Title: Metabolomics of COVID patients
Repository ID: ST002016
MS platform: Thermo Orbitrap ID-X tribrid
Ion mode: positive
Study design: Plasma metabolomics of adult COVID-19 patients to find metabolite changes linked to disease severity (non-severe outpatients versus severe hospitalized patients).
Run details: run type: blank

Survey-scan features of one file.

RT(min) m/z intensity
11.44 169.0858 4.6e5
11.44 139.1118 4.5e5
11.44 184.8849 3.7e5
11.44 339.1778 3.4e5
11.44 395.3882 3.0e5
11.44 299.0615 2.9e5
11.44 274.2014 2.6e5
11.44 326.3780 2.5e5
11.44 455.2252 2.2e5
11.45 213.1462 1.1e6
11.45 183.1014 3.7e5
11.45 205.0856 3.7e5
11.45 214.0896 3.6e5
11.45 388.3603 2.9e5
11.45 226.2246 2.7e5
11.46 451.3267 8.7e5
11.46 183.0804 8.4e5
11.46 343.2934 8.3e5
11.46 120.9593 6.4e5
11.46 207.1355 4.6e5
11.46 118.9549 4.3e5
11.46 221.1512 3.6e5
11.46 234.9581 3.2e5
11.46 417.3701 3.1e5
11.46 433.3312 2.7e5
11.46 179.0637 2.7e5
11.46 241.1773 2.6e5
11.46 177.0905 2.5e5
11.46 201.1486 2.4e5
11.46 269.2839 2.3e5
11.46 334.2225 2.3e5
11.46 397.3012 4.3e5
11.46 153.0910 3.4e5
11.46 193.1201 3.2e5
11.46 181.1223 3.0e5
11.46 368.2848 2.3e5
11.47 87.0807 3.3e6
11.47 225.1097 6.4e5
11.47 150.0267 3.7e5
11.47 163.1118 3.4e5
11.47 225.0910 3.0e5
11.47 207.2107 2.9e5
11.47 108.0558 2.6e5
11.47 179.1058 2.5e5
11.47 197.1535 2.4e5
11.47 346.2223 2.4e5
11.48 185.1148 1.4e6
11.48 253.1410 9.2e5
11.48 325.3037 6.9e5
11.48 385.3101 5.4e5
11.48 270.2509 4.0e5
11.48 283.1516 2.7e5
11.48 357.3090 5.2e5
11.48 187.1329 4.1e5
11.49 183.1010 3.0e5
11.49 371.1674 2.9e5
11.49 259.1903 2.4e5
11.49 265.1773 2.2e5
11.50 179.1065 3.4e5
11.50 409.2195 2.7e5
11.50 157.0838 2.7e5
11.50 75.0263 2.2e6
11.50 325.3078 3.2e5
11.50 91.0545 2.7e5
11.50 88.0840 2.4e5
11.51 326.3051 8.2e5
11.51 169.0859 4.9e5
11.51 411.1989 4.8e5
11.51 315.1628 3.7e5
11.51 420.3403 2.6e5
11.51 265.1410 2.2e5
11.52 325.2727 3.7e5
11.52 249.1097 3.4e5
11.52 402.3761 2.7e5
11.52 323.1831 2.3e5
11.52 357.3092 6.5e5
11.52 413.3242 3.6e5
11.52 113.0599 3.4e5
11.52 143.0703 2.9e5
11.52 383.2857 2.7e5
11.52 381.3065 2.5e5
11.52 266.2560 2.4e5
11.52 335.2195 2.4e5
11.52 348.2381 2.3e5
11.53 295.1945 1.2e6
11.53 273.2061 1.2e6
11.53 205.0860 5.3e5
11.53 404.3279 2.9e5
11.53 303.1051 2.7e5
11.53 407.3314 2.5e5
11.53 177.0906 2.5e5
11.53 180.1360 2.4e5
11.54 345.1933 1.7e6
11.54 343.2692 1.1e6
11.54 327.2207 1.1e6
11.54 313.1673 9.6e5
11.54 313.2051 4.9e5
11.54 357.2485 4.7e5
11.54 103.0069 4.5e5
11.54 325.2737 3.5e5
11.54 427.3179 3.5e5
11.54 551.4349 3.0e5
11.54 405.3360 2.9e5
11.54 248.1129 2.6e5
11.54 325.1260 2.2e5
11.54 118.9639 1.4e6
11.54 515.3918 7.3e5
11.54 279.2296 6.9e5
11.54 384.3344 3.3e5
11.54 441.2458 2.8e5
11.54 123.9828 2.5e5
11.55 341.1998 3.0e6
11.55 377.2195 4.9e5
11.55 361.2800 4.2e5
11.55 359.2104 4.2e5
11.55 257.2476 3.1e5
11.55 311.2432 2.5e5
11.55 195.1016 2.5e5
11.55 365.1570 2.2e5
11.56 354.3268 2.7e5
11.56 256.1600 2.7e5
11.56 143.9591 2.5e5
11.56 411.3074 2.4e5
11.56 249.1825 3.5e5
11.56 390.2485 2.4e5
11.56 389.2744 2.4e5
11.57 354.2849 4.8e5
11.57 328.2242 3.4e5
11.57 193.0472 3.0e5
11.57 101.0599 2.7e5
11.57 375.2591 2.2e5
11.58 385.3465 6.9e5
11.58 449.3835 5.7e5
11.58 209.1148 4.4e5
11.58 401.3414 4.3e5
11.58 417.3360 3.3e5
11.58 177.0546 3.1e5
11.58 296.1913 2.8e5
11.58 295.2610 2.3e5
11.58 516.3952 2.3e5
11.58 325.2808 6.1e5
11.58 205.0859 4.4e5
11.58 419.3515 3.3e5
11.58 493.4099 2.9e5
11.59 284.2949 2.9e6
11.59 471.3656 1.3e6
11.59 355.2666 2.5e5
11.59 423.3467 2.5e5
11.59 229.1799 2.4e5
11.60 343.2930 5.7e5
11.60 339.1776 3.6e5
11.60 223.1304 2.5e5
11.60 199.1330 2.5e5
11.60 75.0263 1.7e6
11.60 122.9749 1.2e6
11.60 306.2769 3.3e5
11.60 277.1410 2.5e5
11.60 157.0836 2.3e5
11.60 170.9779 2.2e5
11.61 427.3394 8.5e5
11.61 285.2983 5.7e5
11.61 237.1461 4.4e5
11.61 358.3027 3.0e5
11.61 381.3064 2.3e5
11.62 106.9639 1.8e6
11.62 357.3083 5.1e5
11.62 367.2906 4.4e5
11.62 104.9635 3.2e5
11.62 383.3129 6.6e5
11.62 143.9590 3.4e5
11.63 405.3573 5.5e5
11.63 281.1724 3.1e5
11.63 321.2102 3.0e5
11.63 361.3312 2.5e5
11.64 136.9542 2.5e6
11.64 295.1881 1.4e6
11.64 311.3139 5.7e5
11.64 269.1723 3.9e5
11.64 418.3712 3.7e5
11.64 130.9652 3.3e5
11.64 151.1482 3.2e5
11.64 332.2069 2.7e5
11.64 459.2435 2.6e5
11.64 339.1830 2.5e5
11.64 332.2925 2.9e5
11.64 423.3265 2.6e5
11.65 437.3113 2.9e5
11.65 293.2453 2.5e5
11.65 338.2329 2.4e5
11.66 310.3106 2.4e6
11.66 75.0263 1.7e6
11.66 91.9567 2.9e5
11.66 283.1881 5.6e5
11.66 441.2880 3.7e5
11.66 265.0851 2.6e5
11.66 346.2222 2.3e5
11.67 70.9807 1.7e6
11.67 382.3006 3.8e5
11.67 295.2269 2.7e5
11.67 100.1123 2.6e5
